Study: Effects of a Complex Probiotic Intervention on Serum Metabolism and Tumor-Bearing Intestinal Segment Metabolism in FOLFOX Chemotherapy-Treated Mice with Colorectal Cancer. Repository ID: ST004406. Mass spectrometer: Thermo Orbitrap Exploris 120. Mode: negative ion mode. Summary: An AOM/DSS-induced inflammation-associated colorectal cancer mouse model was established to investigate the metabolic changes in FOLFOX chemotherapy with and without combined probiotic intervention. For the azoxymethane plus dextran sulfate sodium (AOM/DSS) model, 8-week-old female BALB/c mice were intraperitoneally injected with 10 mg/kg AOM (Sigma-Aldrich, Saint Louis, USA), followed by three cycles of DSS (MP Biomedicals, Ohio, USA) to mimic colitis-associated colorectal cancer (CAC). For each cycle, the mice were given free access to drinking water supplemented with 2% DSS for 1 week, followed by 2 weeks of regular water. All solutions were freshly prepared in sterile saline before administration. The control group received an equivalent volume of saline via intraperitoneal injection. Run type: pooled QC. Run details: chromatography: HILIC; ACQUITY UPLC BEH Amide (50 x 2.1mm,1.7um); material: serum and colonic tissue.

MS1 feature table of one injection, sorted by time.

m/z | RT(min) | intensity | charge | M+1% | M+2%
543.302 | 1.95 | 3.6e5 | - | - | -
592.321 | 1.95 | 3.2e5 | - | - | -
608.294 | 1.95 | 2.3e5 | - | - | -
565.286 | 1.95 | 1.7e5 | - | - | -
252.071 | 1.95 | 1.6e5 | - | - | -
215.139 | 1.97 | 1.9e6 | - | - | -
569.355 | 1.97 | 1.7e6 | - | - | -
395.059 | 1.97 | 1.2e6 | 1 | 18 | -
466.293 | 1.97 | 1.0e6 | - | - | -
492.344 | 1.97 | 7.2e5 | 1 | 34 | -
837.434 | 1.97 | 6.3e5 | - | - | -
273.126 | 1.97 | 4.6e5 | - | - | -
90.030 | 1.97 | 4.2e5 | - | - | -
380.088 | 1.97 | 2.9e5 | - | - | -
636.102 | 1.97 | 2.5e5 | - | - | -
590.305 | 1.97 | 2.5e5 | - | - | -
494.359 | 1.97 | 2.5e5 | - | - | -
275.057 | 1.97 | 2.4e5 | - | - | -
720.356 | 1.98 | 2.0e6 | 1 | 45 | 11
122.024 | 1.98 | 1.8e6 | - | - | -
748.425 | 1.98 | 1.6e6 | 1 | 45 | -
564.364 | 1.98 | 1.0e6 | 1 | 30 | -
594.375 | 1.98 | 1.0e6 | 1 | 33 | -
241.092 | 1.98 | 6.8e5 | - | - | -
293.113 | 1.98 | 6.5e5 | - | - | -
604.309 | 1.98 | 6.2e5 | - | - | -
811.419 | 1.98 | 5.9e5 | 1 | 47 | -
261.054 | 1.98 | 4.5e5 | - | - | -
552.365 | 1.98 | 4.4e5 | - | - | -
277.023 | 1.98 | 3.8e5 | - | - | -
261.045 | 1.98 | 3.7e5 | - | - | -
490.328 | 1.98 | 3.4e5 | - | - | -
744.356 | 1.98 | 3.3e5 | - | - | -
144.066 | 1.98 | 3.2e5 | - | - | -
618.361 | 1.98 | 3.2e5 | - | - | -
212.082 | 1.98 | 3.1e5 | - | - | -
438.125 | 1.98 | 3.0e5 | - | - | -
682.389 | 1.98 | 2.2e5 | - | - | -
487.234 | 1.98 | 1.8e5 | - | - | -
145.050 | 1.99 | 1.5e6 | - | - | -
171.027 | 1.99 | 1.1e6 | - | - | -
526.313 | 1.99 | 7.3e5 | - | - | -
734.407 | 1.99 | 7.0e5 | 1 | 34 | -
516.320 | 1.99 | 5.4e5 | - | - | -
945.668 | 1.99 | 5.4e5 | - | - | -
632.377 | 1.99 | 3.2e5 | - | - | -
564.290 | 1.99 | 2.7e5 | - | - | -
537.253 | 1.99 | 2.7e5 | - | - | -
568.360 | 2.00 | 1.2e6 | - | - | -
616.345 | 2.00 | 7.4e5 | 1 | 38 | -
527.308 | 2.00 | 7.2e5 | 1 | 27 | -
576.326 | 2.00 | 4.6e5 | - | - | -
377.195 | 2.00 | 3.2e5 | - | - | -
592.299 | 2.00 | 3.0e5 | - | - | -
656.338 | 2.00 | 2.6e5 | - | - | -
1000.472 | 2.00 | 2.3e5 | - | - | -
746.411 | 2.00 | 2.2e5 | - | - | -
754.375 | 2.00 | 2.1e5 | - | - | -
718.341 | 2.00 | 1.8e5 | - | - | -
114.936 | 2.00 | 1.5e5 | - | - | -
526.349 | 2.01 | 1.2e6 | 1 | 23 | -
330.202 | 2.01 | 6.3e5 | - | - | -
549.290 | 2.01 | 5.4e5 | - | - | -
450.296 | 2.01 | 4.8e5 | - | - | -
541.326 | 2.01 | 4.7e5 | - | - | -
556.360 | 2.01 | 4.5e5 | - | - | -
187.001 | 2.01 | 4.4e5 | - | - | -
529.324 | 2.01 | 3.8e5 | - | - | -
565.263 | 2.01 | 3.6e5 | - | - | -
393.197 | 2.01 | 3.3e5 | - | - | -
546.314 | 2.01 | 2.1e5 | - | - | -
325.183 | 2.01 | 1.4e5 | - | - | -
247.012 | 2.02 | 4.5e5 | - | - | -
259.129 | 2.02 | 3.3e5 | - | - | -
210.037 | 2.02 | 2.7e5 | - | - | -
353.054 | 2.02 | 2.7e5 | - | - | -
380.140 | 2.02 | 2.2e5 | - | - | -
706.377 | 2.03 | 1.7e6 | 1 | 41 | -
283.081 | 2.03 | 1.4e6 | - | - | -
523.274 | 2.03 | 9.9e5 | 1 | 27 | -
501.292 | 2.03 | 9.4e5 | - | - | -
240.098 | 2.03 | 8.2e5 | 1 | 10 | -
539.248 | 2.03 | 7.0e5 | - | - | -
392.032 | 2.03 | 7.0e5 | 1 | 15 | -
542.344 | 2.03 | 6.3e5 | - | - | -
515.308 | 2.03 | 5.9e5 | - | - | -
303.093 | 2.03 | 5.3e5 | - | - | -
590.330 | 2.03 | 5.1e5 | - | - | -
267.079 | 2.03 | 3.7e5 | - | - | -
550.312 | 2.03 | 3.5e5 | - | - | -
536.274 | 2.03 | 3.3e5 | - | - | -
174.001 | 2.03 | 3.3e5 | - | - | -
395.032 | 2.03 | 2.9e5 | - | - | -
566.286 | 2.03 | 2.7e5 | - | - | -
95.025 | 2.03 | 2.6e5 | - | - | -
231.035 | 2.03 | 2.4e5 | - | - | -
346.044 | 2.03 | 2.1e5 | - | - | -
325.201 | 2.03 | 2.0e5 | - | - | -
196.047 | 2.03 | 1.8e5 | - | - | -
111.019 | 2.04 | 1.6e6 | - | - | -
109.040 | 2.04 | 6.6e5 | - | - | -
497.310 | 2.04 | 3.9e5 | 1 | 38 | -
520.300 | 2.04 | 3.3e5 | - | - | -
485.089 | 2.04 | 3.3e5 | - | - | -
171.014 | 2.04 | 3.2e5 | - | - | -
239.986 | 2.04 | 3.2e5 | - | - | -
418.108 | 2.04 | 2.7e5 | - | - | -
347.035 | 2.04 | 2.5e5 | - | - | -
136.891 | 2.04 | 1.8e5 | - | - | -
156.990 | 2.05 | 1.4e6 | - | - | -
217.002 | 2.05 | 1.1e6 | 1 | 8 | -
201.025 | 2.05 | 1.1e6 | 1 | 14 | 13
424.281 | 2.05 | 8.2e5 | - | - | -
134.894 | 2.05 | 5.9e5 | - | - | -
349.075 | 2.05 | 5.6e5 | 1 | 17 | -
325.031 | 2.05 | 2.5e5 | - | - | -
188.035 | 2.05 | 2.0e5 | - | - | -
148.040 | 2.05 | 1.9e5 | - | - | -
159.029 | 2.05 | 1.6e5 | - | - | -
352.049 | 2.06 | 1.1e6 | - | - | -
368.023 | 2.06 | 7.1e5 | 1 | 11 | -
365.049 | 2.06 | 4.6e5 | - | - | -
160.061 | 2.06 | 2.0e5 | - | - | -
184.061 | 2.06 | 1.8e5 | - | - | -
341.004 | 2.06 | 1.4e5 | - | - | -
151.061 | 2.08 | 1.7e6 | 1 | 5 | -
200.060 | 2.08 | 1.1e6 | 1 | 9 | 24
104.043 | 2.08 | 9.9e5 | - | - | -
410.266 | 2.08 | 8.0e5 | 1 | 24 | -
284.061 | 2.08 | 7.0e5 | - | - | -
246.991 | 2.08 | 3.9e5 | - | - | -
215.072 | 2.08 | 2.6e5 | - | - | -
257.042 | 2.08 | 2.0e5 | - | - | -
98.029 | 2.08 | 1.9e5 | - | - | -
174.016 | 2.08 | 1.7e5 | - | - | -
287.056 | 2.09 | 8.9e5 | - | - | -
286.060 | 2.09 | 2.2e5 | - | - | -
453.001 | 2.09 | 1.8e5 | - | - | -
286.176 | 2.10 | 9.7e5 | - | - | -
249.078 | 2.10 | 8.2e5 | 1 | 11 | -
349.171 | 2.10 | 3.3e5 | - | - | -
269.053 | 2.10 | 3.1e5 | - | - | -
233.077 | 2.10 | 2.3e5 | - | - | -
248.081 | 2.10 | 1.9e5 | - | - | -
197.066 | 2.10 | 1.9e5 | - | - | -
453.284 | 2.11 | 1.3e6 | 1 | 29 | 5
470.274 | 2.11 | 5.1e5 | 1 | 28 | -
279.134 | 2.11 | 3.7e5 | - | - | -
492.256 | 2.11 | 3.4e5 | 1 | 24 | -
443.255 | 2.11 | 2.2e5 | 1 | 24 | -
241.118 | 2.11 | 2.1e5 | - | - | -
489.282 | 2.11 | 1.6e5 | - | - | -
369.227 | 2.12 | 1.1e6 | - | - | -
132.012 | 2.12 | 4.4e5 | - | - | -
305.055 | 2.12 | 2.8e5 | - | - | -
508.230 | 2.12 | 2.3e5 | 1 | 33 | -
368.049 | 2.12 | 2.0e5 | - | - | -
235.038 | 2.12 | 2.0e5 | - | - | -
287.186 | 2.12 | 1.8e5 | - | - | -
255.159 | 2.12 | 1.8e5 | - | - | -
335.059 | 2.12 | 1.7e5 | - | - | -
257.175 | 2.12 | 1.4e5 | - | - | -
265.118 | 2.13 | 8.0e5 | - | - | -
291.044 | 2.13 | 4.5e5 | 1 | 19 | -
354.039 | 2.13 | 2.1e5 | - | - | -
247.042 | 2.13 | 2.1e5 | - | - | -
213.066 | 2.13 | 2.0e5 | - | - | -
204.012 | 2.13 | 1.5e5 | - | - | -
119.946 | 2.14 | 3.6e5 | - | - | -
496.303 | 2.14 | 3.3e5 | - | - | -
339.012 | 2.14 | 2.5e5 | - | - | -
188.971 | 2.14 | 2.3e5 | - | - | -
225.926 | 2.14 | 2.0e5 | - | - | -
209.948 | 2.15 | 9.0e5 | 1 | 14 | 14
191.082 | 2.15 | 2.6e5 | - | - | -
172.993 | 2.15 | 1.6e5 | - | - | -
189.033 | 2.17 | 3.7e5 | - | - | -
201.124 | 2.18 | 1.5e6 | 1 | 10 | -
343.128 | 2.18 | 2.8e5 | - | - | -
259.075 | 2.18 | 2.1e5 | - | - | -
286.101 | 2.18 | 1.6e5 | - | - | -
406.124 | 2.18 | 1.5e5 | - | - | -
98.021 | 2.18 | 1.4e5 | - | - | -
231.134 | 2.19 | 1.2e6 | 1 | 9 | -
129.030 | 2.19 | 9.2e5 | - | - | -
336.061 | 2.19 | 4.8e5 | 1 | 8 | -
202.987 | 2.19 | 4.6e5 | - | - | -
86.024 | 2.19 | 4.6e5 | - | - | -
273.065 | 2.19 | 4.5e5 | - | - | -
269.066 | 2.19 | 4.4e5 | - | - | -
285.170 | 2.19 | 4.1e5 | - | - | -
187.009 | 2.19 | 3.9e5 | - | - | -
235.108 | 2.19 | 3.4e5 | - | - | -
316.111 | 2.19 | 2.1e5 | - | - | -
363.151 | 2.19 | 2.0e5 | - | - | -
187.108 | 2.19 | 1.8e5 | - | - | -
300.155 | 2.19 | 1.7e5 | - | - | -
306.057 | 2.20 | 8.9e5 | 1 | 9 | 11
288.082 | 2.20 | 8.4e5 | - | - | -
306.070 | 2.20 | 4.5e5 | - | - | -
328.039 | 2.20 | 4.1e5 | - | - | -
336.080 | 2.20 | 3.1e5 | - | - | -
322.043 | 2.20 | 2.6e5 | - | - | -
142.975 | 2.20 | 2.6e5 | - | - | -
305.056 | 2.20 | 2.5e5 | - | - | -
464.177 | 2.20 | 2.5e5 | - | - | -
153.030 | 2.20 | 1.9e5 | - | - | -
113.035 | 2.20 | 1.8e5 | - | - | -
697.355 | 2.20 | 1.8e5 | - | - | -
160.040 | 2.21 | 1.3e6 | - | - | -
305.073 | 2.21 | 8.4e5 | - | - | -
302.098 | 2.21 | 7.6e5 | - | - | -
127.001 | 2.21 | 7.0e5 | - | - | -
204.029 | 2.21 | 6.8e5 | - | - | -
278.054 | 2.21 | 4.1e5 | - | - | -
510.157 | 2.21 | 2.0e5 | - | - | -
573.153 | 2.21 | 1.9e5 | - | - | -
548.157 | 2.21 | 1.7e5 | - | - | -
344.013 | 2.21 | 1.6e5 | - | - | -
324.080 | 2.21 | 1.5e5 | - | - | -
157.025 | 2.22 | 4.4e5 | - | - | -
393.161 | 2.22 | 3.1e5 | - | - | -
259.012 | 2.22 | 2.6e5 | - | - | -
330.166 | 2.22 | 2.5e5 | - | - | -
422.057 | 2.22 | 1.9e5 | - | - | -
142.050 | 2.22 | 1.8e5 | - | - | -
488.090 | 2.23 | 2.6e5 | 1 | 20 | -
294.994 | 2.23 | 2.0e5 | - | - | -
290.059 | 2.23 | 1.9e5 | - | - | -
162.939 | 2.26 | 5.7e5 | - | - | -
230.996 | 2.27 | 6.7e5 | - | - | -
197.042 | 2.27 | 1.8e5 | - | - | -
229.007 | 2.27 | 1.6e5 | - | - | -
480.308 | 2.27 | 1.6e5 | - | - | -
394.161 | 2.28 | 2.9e5 | 1 | 21 | -
101.980 | 2.28 | 1.5e5 | - | - | -
143.991 | 2.29 | 5.2e5 | - | - | -
190.071 | 2.29 | 2.4e5 | - | - | -
172.097 | 2.29 | 1.5e5 | - | - | -
222.951 | 2.30 | 2.7e5 | - | - | -
206.974 | 2.30 | 2.3e5 | - | - | -
261.123 | 2.30 | 1.6e5 | - | - | -
278.087 | 2.31 | 1.3e6 | 1 | 11 | -
249.090 | 2.31 | 5.4e5 | 1 | 11 | -
159.965 | 2.31 | 1.5e5 | - | - | -
314.064 | 2.32 | 1.3e6 | 1 | 11 | 32
260.077 | 2.32 | 4.2e5 | 1 | 12 | -
572.298 | 2.32 | 4.2e5 | 1 | 34 | -
100.040 | 2.32 | 1.6e5 | - | - | -
215.027 | 2.34 | 4.3e5 | - | - | -
570.282 | 2.34 | 3.0e5 | 1 | 34 | -
228.027 | 2.34 | 1.5e5 | - | - | -
544.266 | 2.35 | 9.1e5 | 1 | 29 | -
251.103 | 2.35 | 8.7e5 | 1 | 12 | -
119.034 | 2.35 | 8.5e5 | - | - | -
220.082 | 2.35 | 8.4e5 | 1 | 9 | -
231.134 | 2.35 | 7.7e5 | 1 | 9 | -
351.139 | 2.35 | 5.6e5 | 1 | 13 | -
280.103 | 2.35 | 3.8e5 | - | - | -
212.053 | 2.35 | 2.9e5 | - | - | -
288.039 | 2.35 | 2.0e5 | - | - | -
134.047 | 2.36 | 9.7e5 | 1 | 6 | -
242.051 | 2.36 | 5.4e5 | 1 | 8 | -
643.287 | 2.36 | 4.7e5 | - | - | -
212.022 | 2.36 | 1.9e5 | - | - | -
522.282 | 2.37 | 1.5e6 | 1 | 27 | -
117.055 | 2.37 | 2.5e5 | - | - | -
299.073 | 2.37 | 2.5e5 | - | - | -
480.271 | 2.37 | 2.2e5 | - | - | -
704.264 | 2.37 | 1.6e5 | - | - | -
206.045 | 2.38 | 1.5e6 | 1 | 10 | -
222.097 | 2.38 | 1.2e6 | 1 | 8 | -
621.302 | 2.38 | 7.5e5 | 1 | 31 | -
236.078 | 2.38 | 7.1e5 | 1 | 11 | -
258.074 | 2.38 | 4.5e5 | - | - | -
520.266 | 2.38 | 4.5e5 | 1 | 27 | -
578.344 | 2.38 | 3.7e5 | 1 | 29 | -
288.048 | 2.38 | 1.9e5 | - | - | -
291.022 | 2.38 | 1.8e5 | - | - | -
495.271 | 2.38 | 1.6e5 | - | - | -
215.032 | 2.38 | 1.5e5 | - | - | -
597.302 | 2.39 | 4.1e5 | - | - | -
188.082 | 2.40 | 5.0e5 | 1 | 12 | -
253.092 | 2.40 | 3.5e5 | - | - | -
550.313 | 2.40 | 2.8e5 | - | - | -
251.014 | 2.40 | 2.4e5 | - | - | -
166.036 | 2.41 | 2.0e6 | 1 | 6 | -
595.287 | 2.41 | 5.5e5 | 1 | 32 | -
203.999 | 2.41 | 3.9e5 | 1 | 11 | -
225.054 | 2.41 | 3.2e5 | - | - | -
229.032 | 2.41 | 2.7e5 | - | - | -
193.071 | 2.41 | 2.0e5 | - | - | -
664.417 | 2.41 | 1.9e5 | - | - | -
546.279 | 2.42 | 1.1e6 | 1 | 27 | -
183.015 | 2.42 | 1.0e6 | 1 | 7 | -
609.275 | 2.42 | 6.8e5 | 1 | 29 | -
562.253 | 2.42 | 6.7e5 | 1 | 26 | -
625.248 | 2.42 | 5.5e5 | 1 | 22 | -
647.231 | 2.42 | 2.8e5 | - | - | -
606.288 | 2.42 | 2.4e5 | - | - | -
99.006 | 2.42 | 2.3e5 | - | - | -
631.257 | 2.42 | 2.1e5 | - | - | -
316.150 | 2.42 | 1.5e5 | - | - | -
622.265 | 2.42 | 1.5e5 | - | - | -
299.005 | 2.44 | 2.8e5 | - | - | -
236.991 | 2.44 | 2.2e5 | - | - | -
518.227 | 2.44 | 1.5e5 | - | - | -
219.977 | 2.45 | 5.6e5 | - | - | -
283.028 | 2.45 | 3.8e5 | - | - | -
510.282 | 2.45 | 1.9e5 | - | - | -
381.006 | 2.45 | 1.5e5 | - | - | -
496.266 | 2.46 | 6.9e5 | - | - | -
173.092 | 2.46 | 3.2e5 | - | - | -
266.084 | 2.46 | 2.9e5 | - | - | -
215.082 | 2.46 | 1.5e5 | - | - | -
681.321 | 2.47 | 5.4e5 | - | - | -
201.087 | 2.47 | 4.8e5 | - | - | -
300.038 | 2.47 | 1.7e5 | - | - | -
379.146 | 2.47 | 1.5e5 | - | - | -
597.302 | 2.48 | 1.5e6 | 1 | 32 | -
329.232 | 2.48 | 1.3e6 | 1 | 19 | -
306.082 | 2.48 | 1.2e6 | 1 | 23 | 14
262.048 | 2.48 | 1.0e6 | - | - | -
327.216 | 2.48 | 9.8e5 | 1 | 22 | -
322.060 | 2.48 | 8.7e5 | 1 | 14 | -
75.008 | 2.48 | 7.5e5 | - | - | -
249.048 | 2.48 | 7.2e5 | - | - | -
351.131 | 2.48 | 6.3e5 | - | - | -
367.106 | 2.48 | 4.8e5 | - | - | -
411.139 | 2.48 | 4.6e5 | - | - | -
309.057 | 2.48 | 3.4e5 | - | - | -
404.061 | 2.48 | 2.9e5 | - | - | -
204.063 | 2.48 | 2.7e5 | - | - | -
388.085 | 2.48 | 2.5e5 | - | - | -
427.117 | 2.48 | 2.4e5 | - | - | -
265.022 | 2.48 | 2.3e5 | - | - | -
254.220 | 2.48 | 2.2e5 | - | - | -
392.227 | 2.48 | 2.0e5 | - | - | -
325.034 | 2.48 | 1.8e5 | - | - | -
328.077 | 2.48 | 1.6e5 | - | - | -
147.044 | 2.49 | 1.6e6 | 1 | 9 | -
469.143 | 2.49 | 5.1e5 | - | - | -
281.113 | 2.49 | 4.4e5 | - | - | -
447.161 | 2.49 | 4.0e5 | - | - | -
349.098 | 2.49 | 3.6e5 | - | - | -
446.089 | 2.49 | 2.3e5 | - | - | -
318.060 | 2.49 | 2.1e5 | - | - | -
286.002 | 2.49 | 1.9e5 | - | - | -
364.086 | 2.50 | 1.3e6 | - | - | -
565.174 | 2.50 | 1.0e6 | - | - | -
601.150 | 2.50 | 8.4e5 | - | - | -
367.060 | 2.50 | 8.4e5 | - | - | -
380.060 | 2.50 | 8.2e5 | - | - | -
383.034 | 2.50 | 5.5e5 | - | - | -
146.045 | 2.50 | 3.1e5 | - | - | -
462.062 | 2.50 | 2.5e5 | - | - | -
603.150 | 2.50 | 2.4e5 | - | - | -
474.041 | 2.50 | 2.2e5 | - | - | -
340.042 | 2.50 | 1.6e5 | - | - | -
112.040 | 2.50 | 1.5e5 | - | - | -
436.086 | 2.51 | 1.5e6 | 1 | 18 | -
458.067 | 2.51 | 3.7e5 | - | - | -
116.035 | 2.51 | 2.9e5 | - | - | -
240.046 | 2.51 | 1.6e5 | - | - | -
336.061 | 2.52 | 1.1e6 | 1 | 11 | -
269.040 | 2.52 | 9.3e5 | - | - | -
196.001 | 2.52 | 7.6e5 | - | - | -
305.055 | 2.52 | 7.5e5 | 1 | 23 | -
255.018 | 2.52 | 7.0e5 | - | - | -
289.103 | 2.52 | 6.7e5 | - | - | -
321.050 | 2.52 | 5.6e5 | - | - | -
195.044 | 2.52 | 5.5e5 | - | - | -
267.025 | 2.52 | 5.1e5 | - | - | -
368.050 | 2.52 | 5.1e5 | - | - | -
289.078 | 2.52 | 4.7e5 | - | - | -
234.998 | 2.52 | 4.5e5 | - | - | -
345.021 | 2.52 | 4.2e5 | - | - | -
199.037 | 2.52 | 3.9e5 | - | - | -
259.012 | 2.52 | 3.9e5 | - | - | -
352.098 | 2.52 | 3.4e5 | - | - | -
272.033 | 2.52 | 3.2e5 | - | - | -
416.095 | 2.52 | 3.0e5 | - | - | -
167.020 | 2.52 | 3.0e5 | - | - | -
317.147 | 2.52 | 3.0e5 | - | - | -
280.114 | 2.52 | 2.9e5 | - | - | -
172.061 | 2.52 | 2.9e5 | - | - | -
333.121 | 2.52 | 2.7e5 | - | - | -
124.983 | 2.52 | 2.7e5 | - | - | -
302.096 | 2.52 | 2.7e5 | - | - | -
240.035 | 2.52 | 2.4e5 | - | - | -
155.046 | 2.52 | 2.2e5 | - | - | -
377.155 | 2.52 | 2.1e5 | - | - | -
145.014 | 2.52 | 2.1e5 | - | - | -
255.046 | 2.52 | 2.1e5 | - | - | -
170.079 | 2.52 | 2.0e5 | - | - | -
429.061 | 2.52 | 2.0e5 | - | - | -
213.051 | 2.52 | 2.0e5 | - | - | -
243.097 | 2.52 | 1.9e5 | - | - | -
319.088 | 2.52 | 1.8e5 | - | - | -
248.972 | 2.52 | 1.6e5 | - | - | -
